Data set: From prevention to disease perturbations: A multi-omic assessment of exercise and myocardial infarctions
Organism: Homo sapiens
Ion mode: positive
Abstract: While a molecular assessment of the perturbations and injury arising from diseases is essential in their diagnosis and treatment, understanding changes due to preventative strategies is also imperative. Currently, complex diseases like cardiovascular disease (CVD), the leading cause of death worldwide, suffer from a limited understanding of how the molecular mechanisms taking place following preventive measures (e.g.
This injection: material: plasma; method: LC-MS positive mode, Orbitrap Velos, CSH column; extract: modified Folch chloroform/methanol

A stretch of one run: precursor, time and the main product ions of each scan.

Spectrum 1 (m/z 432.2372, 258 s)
strong (>30%): 396.285 414.304
medium (5-30%): 415.305 378.237 413.389 395.396

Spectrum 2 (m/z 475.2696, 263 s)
strong (>30%): 415.149 457.299 416.388 456.409 303.229 417.292 429.184 341.131
medium (5-30%): 359.212 430.245 438.665 439.490 458.290 195.130 445.126 357.130 399.206 360.283

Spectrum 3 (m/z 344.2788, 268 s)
strong (>30%): 285.183
medium (5-30%): 85.019 183.194 327.179

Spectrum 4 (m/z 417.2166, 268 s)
strong (>30%): 119.085 120.089
medium (5-30%): 400.984 121.092 357.145
weak (<5%): 203.067 306.039 214.019

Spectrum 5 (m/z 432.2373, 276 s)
strong (>30%): 415.244
medium (5-30%): 387.163 414.312 320.994 322.901 396.434 413.352
weak (<5%): 374.884 388.143

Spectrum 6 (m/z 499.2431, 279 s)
strong (>30%): 481.126 365.213 441.141 439.048
medium (5-30%): 482.143 463.256 467.327 414.183 439.920 453.435 409.161 357.109 417.064 443.177 373.281 364.302 427.180 414.989

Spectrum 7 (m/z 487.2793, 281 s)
strong (>30%): 469.256 451.285 427.070
medium (5-30%): 468.173 429.132 442.332 443.321 470.305 454.267 455.307 315.306 405.089 415.241 401.093 441.220 371.341 427.747 269.154

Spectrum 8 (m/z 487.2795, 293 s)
strong (>30%): 469.310 443.141 429.047 427.158
medium (5-30%): 451.273 426.498 371.139 403.123 455.275 441.384 428.050 470.245 478.121 402.070 452.365 445.178 397.361 468.355

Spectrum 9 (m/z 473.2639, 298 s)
strong (>30%): 119.085 357.147 455.351
medium (5-30%): 165.045 164.923 437.338 433.355 348.175 206.168 129.142 457.874 218.991 357.267

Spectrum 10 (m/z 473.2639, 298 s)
strong (>30%): 455.343 437.363 413.335
medium (5-30%): 415.174 454.317 429.168 377.249 414.225 388.076 431.388 329.194 456.166 387.133 357.401 409.306 419.374 305.128 381.268

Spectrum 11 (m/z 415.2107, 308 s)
strong (>30%): 119.074
medium (5-30%): 295.079 133.016 277.136 397.299
weak (<5%): 127.009

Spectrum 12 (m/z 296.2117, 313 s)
strong (>30%): 279.035 223.118
medium (5-30%): 222.121

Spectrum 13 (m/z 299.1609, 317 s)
strong (>30%): 271.122
medium (5-30%): 281.275 242.996 199.065 282.216 239.145 255.170 225.225 280.147
weak (<5%): 263.124 240.220 229.179

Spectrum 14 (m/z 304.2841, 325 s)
strong (>30%): 122.043
medium (5-30%): 286.222 256.232 287.173 74.084 118.059

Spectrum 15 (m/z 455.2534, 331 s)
strong (>30%): 437.258 355.711
medium (5-30%): 397.132 395.211 419.216 373.086 283.271 414.209 427.237 411.211 325.124
weak (<5%): 438.521 413.413 396.131 341.307

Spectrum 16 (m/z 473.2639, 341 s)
strong (>30%): 455.354 437.317
medium (5-30%): 413.205 415.236 427.325 429.145 436.497 419.385 371.250 339.114 409.177 375.197 337.289
weak (<5%): 357.225 414.100 417.483 388.988

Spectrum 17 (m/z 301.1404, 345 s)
strong (>30%): 301.143
medium (5-30%): 283.229 245.171 255.068 240.271
weak (<5%): 241.134 132.087 273.231 272.214 213.184 231.255 265.273 171.101 228.222 165.000 259.937 269.241 219.026

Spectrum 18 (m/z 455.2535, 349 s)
strong (>30%): 437.341 128.953
medium (5-30%): 146.981 124.878 210.158 367.303

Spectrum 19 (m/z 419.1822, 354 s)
strong (>30%): 401.302 383.247
medium (5-30%): 382.260 400.342 359.228 159.056 275.121 373.422 127.142 410.775 402.320 360.124 390.480
weak (<5%): 360.965 365.317 363.229

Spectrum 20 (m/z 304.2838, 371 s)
strong (>30%): 256.274 122.059 286.275
medium (5-30%): 118.112

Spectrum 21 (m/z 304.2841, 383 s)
strong (>30%): 256.273 122.050 286.291
medium (5-30%): 118.094

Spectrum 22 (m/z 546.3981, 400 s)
strong (>30%): 184.073 104.107
medium (5-30%): 185.077 527.333 105.110 186.078 528.335

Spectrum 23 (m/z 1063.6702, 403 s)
strong (>30%): 544.358 520.334
medium (5-30%): 647.442 623.441 502.330 526.354 543.599 534.370 558.354
weak (<5%): 542.390

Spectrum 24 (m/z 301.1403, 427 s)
strong (>30%): 254.292 255.233 283.220 244.264
medium (5-30%): 245.144 240.253 118.078 198.999

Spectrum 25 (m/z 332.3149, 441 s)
strong (>30%): 284.280 314.274 270.253 122.017
weak (<5%): 296.308

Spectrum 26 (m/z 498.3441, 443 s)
strong (>30%): 184.073 104.107 185.077
medium (5-30%): 186.077 105.110 479.332 498.345
weak (<5%): 480.334

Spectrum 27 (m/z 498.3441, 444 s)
strong (>30%): 479.333
medium (5-30%): 184.115 480.158 185.077

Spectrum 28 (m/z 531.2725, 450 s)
strong (>30%): 411.179 235.139 307.103 397.184 119.082 133.057 243.100
medium (5-30%): 279.116 261.107 237.161 513.419 247.107 199.123 217.067
weak (<5%): 157.082 295.066

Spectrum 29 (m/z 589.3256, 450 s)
strong (>30%): 119.085
medium (5-30%): 263.128 133.065
weak (<5%): 106.861

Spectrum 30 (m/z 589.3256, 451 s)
strong (>30%): 531.243 571.401
medium (5-30%): 530.568 570.375 553.276
weak (<5%): 397.241 411.040 518.356

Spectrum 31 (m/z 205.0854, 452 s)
strong (>30%): 194.941

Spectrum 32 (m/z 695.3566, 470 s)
strong (>30%): 183.978 639.382
medium (5-30%): 677.318 637.389 185.137 678.460 659.335 635.378
weak (<5%): 325.200 575.325

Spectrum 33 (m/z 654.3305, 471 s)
strong (>30%): 184.073
medium (5-30%): 463.216

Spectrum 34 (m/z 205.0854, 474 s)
strong (>30%): 104.124

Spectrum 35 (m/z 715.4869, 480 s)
strong (>30%): 655.432 657.438 658.346 679.415 697.554
medium (5-30%): 630.401 656.457 698.596 671.461 633.147 652.301 184.144 617.429 599.037 595.458 532.322 603.561 435.325

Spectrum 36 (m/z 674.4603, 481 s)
strong (>30%): 184.073 672.380 671.377 129.091
medium (5-30%): 491.367 323.186 267.121 615.367 490.353 415.178 471.235 104.106 393.156 239.746 527.302 157.202 592.306 113.898

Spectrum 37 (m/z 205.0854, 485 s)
strong (>30%): 98.972

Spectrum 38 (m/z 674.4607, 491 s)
strong (>30%): 601.263 545.249 657.449 656.758
medium (5-30%): 639.517 615.441 583.351 614.399 184.038 527.301 671.504
weak (<5%): 655.677

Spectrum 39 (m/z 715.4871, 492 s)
strong (>30%): 655.438 697.438 657.381 698.504 656.369 612.047 696.623 630.414 658.460
medium (5-30%): 639.389 533.394 595.424 679.436 532.456 633.345 617.387 284.296 283.340

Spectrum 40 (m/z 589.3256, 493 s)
strong (>30%): 571.478 570.413 504.384
medium (5-30%): 531.306 529.102 553.417 572.500 530.310 309.252 491.389 503.307
weak (<5%): 507.371 459.463 489.307 557.376

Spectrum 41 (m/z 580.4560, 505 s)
strong (>30%): 321.179 398.189
medium (5-30%): 561.467 562.425 265.067

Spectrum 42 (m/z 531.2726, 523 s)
strong (>30%): 411.177 235.126 307.105 397.209 119.039 133.055 513.467 243.066
medium (5-30%): 495.395 279.168 261.122 237.159 471.255 512.519 199.135 277.208 151.037 217.143

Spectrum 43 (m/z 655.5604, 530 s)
strong (>30%): 301.211 375.183
medium (5-30%): 573.415 104.992 377.199 373.163 377.236
weak (<5%): 301.141 374.194

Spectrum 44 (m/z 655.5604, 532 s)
strong (>30%): 375.201 301.163
medium (5-30%): 637.435 573.411 377.266 373.176 374.217 599.398 597.407 393.241 638.462 619.402 570.875
weak (<5%): 521.431 570.018

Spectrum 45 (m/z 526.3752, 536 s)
strong (>30%): 507.408
medium (5-30%): 184.188 508.199 185.121

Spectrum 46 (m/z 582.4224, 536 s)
strong (>30%): 322.209 321.206
medium (5-30%): 283.263 104.107 526.259 323.213 265.143 184.073 298.012
weak (<5%): 266.148 399.258

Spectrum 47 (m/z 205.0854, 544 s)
strong (>30%): 205.101
medium (5-30%): 205.158 205.122 205.052 205.194
weak (<5%): 204.174

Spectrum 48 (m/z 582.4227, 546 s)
strong (>30%): 283.263
medium (5-30%): 322.209 321.205 104.107 265.143 266.146
weak (<5%): 288.289

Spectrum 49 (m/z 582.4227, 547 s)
strong (>30%): 524.366 565.426
medium (5-30%): 322.206 283.239 321.216 563.467 564.480 265.161
weak (<5%): 288.320 266.169 525.293

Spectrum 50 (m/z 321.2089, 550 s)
strong (>30%): 303.312 195.146
medium (5-30%): 279.157 149.028 302.344 285.315 265.321 133.112 237.001 261.198 293.296 292.152 215.227 275.174 250.214 177.179 221.255 263.004

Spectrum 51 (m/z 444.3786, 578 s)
strong (>30%): 185.154
medium (5-30%): 325.332 300.144 270.277 406.911 343.032 370.935 109.102 342.273 170.995 101.854

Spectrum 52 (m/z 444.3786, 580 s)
strong (>30%): 426.512 185.167 324.376 416.360 358.769 385.819 325.308
medium (5-30%): 414.992 301.311 286.271 427.417 387.015 407.825 257.228 270.239 331.330 384.131 288.162

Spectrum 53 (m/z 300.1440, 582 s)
strong (>30%): 282.248 283.255 271.221
medium (5-30%): 199.094 258.321 240.031 265.020 214.952

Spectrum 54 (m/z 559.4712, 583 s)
strong (>30%): 541.443 559.465 523.445
medium (5-30%): 417.368 461.399 447.334 542.360 505.403 403.404 475.285 319.208 540.576 389.303 411.338 429.286
weak (<5%): 397.285 431.425 433.147

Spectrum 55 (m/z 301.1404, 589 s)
strong (>30%): 301.142
weak (<5%): 245.078

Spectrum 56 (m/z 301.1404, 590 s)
strong (>30%): 301.144
medium (5-30%): 283.286 245.162
weak (<5%): 241.115 240.200 273.299 255.241 268.869 259.967 173.172

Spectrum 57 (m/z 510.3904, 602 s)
strong (>30%): 449.213
medium (5-30%): 492.345 267.137 493.357 270.317 167.931

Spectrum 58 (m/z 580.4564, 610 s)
strong (>30%): 265.107 237.107
medium (5-30%): 580.465 524.358 321.158 562.477 561.516 304.262 221.097
weak (<5%): 523.400

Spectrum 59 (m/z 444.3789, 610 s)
strong (>30%): 185.154 270.279 271.282
medium (5-30%): 325.328 157.122 300.145 128.954 388.309 272.285 99.044 199.133 311.289 342.298 425.377
weak (<5%): 324.322 164.920 240.852 129.064

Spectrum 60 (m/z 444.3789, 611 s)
strong (>30%): 185.200 426.500 271.287 425.392 324.346
medium (5-30%): 388.296 317.360 359.096 427.402 384.074 342.379 272.341 157.101 360.313 385.061 386.992 386.037 412.331

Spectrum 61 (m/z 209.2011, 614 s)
strong (>30%): 191.009 148.982 166.959
medium (5-30%): 139.174

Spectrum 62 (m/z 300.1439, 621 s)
strong (>30%): 282.242 300.146
medium (5-30%): 271.251 283.223 240.012 241.164 221.906 258.106

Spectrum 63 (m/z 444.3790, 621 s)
strong (>30%): 185.153

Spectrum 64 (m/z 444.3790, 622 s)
strong (>30%): 185.155
medium (5-30%): 426.286

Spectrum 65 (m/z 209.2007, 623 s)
strong (>30%): 149.023 191.070 166.980
medium (5-30%): 182.188 139.065

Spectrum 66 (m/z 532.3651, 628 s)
strong (>30%): 513.442 514.414 495.445 496.377 486.477 515.340
medium (5-30%): 396.338 447.172 476.421 471.886 473.043 383.249 375.356 473.979 398.359 319.277 478.572 291.226

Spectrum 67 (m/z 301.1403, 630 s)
strong (>30%): 282.332 283.265
medium (5-30%): 245.105 272.305 255.313 241.022 240.191 284.202 257.127 242.978 219.134 227.211 110.962
weak (<5%): 186.960 254.153 203.189

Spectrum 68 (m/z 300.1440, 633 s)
strong (>30%): 282.270
medium (5-30%): 283.222 240.085

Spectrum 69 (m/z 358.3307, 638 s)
strong (>30%): 358.328 298.301
medium (5-30%): 272.278 87.052

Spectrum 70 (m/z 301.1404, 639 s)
strong (>30%): 268.297
medium (5-30%): 269.255 245.037 283.193 241.095
weak (<5%): 273.263

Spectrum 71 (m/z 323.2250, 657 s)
strong (>30%): 305.154 263.279
medium (5-30%): 306.168 265.251 291.313 122.919 267.218 287.227 277.298 280.203 179.174 211.248 266.200 208.999 293.016 117.094 207.211 175.190

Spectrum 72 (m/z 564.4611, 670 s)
strong (>30%): 270.287 546.484
medium (5-30%): 321.223 547.409
weak (<5%): 288.300

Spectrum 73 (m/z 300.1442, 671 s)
strong (>30%): 282.293 272.281 283.297 240.211 281.219
medium (5-30%): 199.995 243.034 242.176 214.201 240.998 258.230 189.161 208.018 264.075 239.200 255.218 257.247 229.280

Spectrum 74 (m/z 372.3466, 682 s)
strong (>30%): 270.261 372.341 129.064
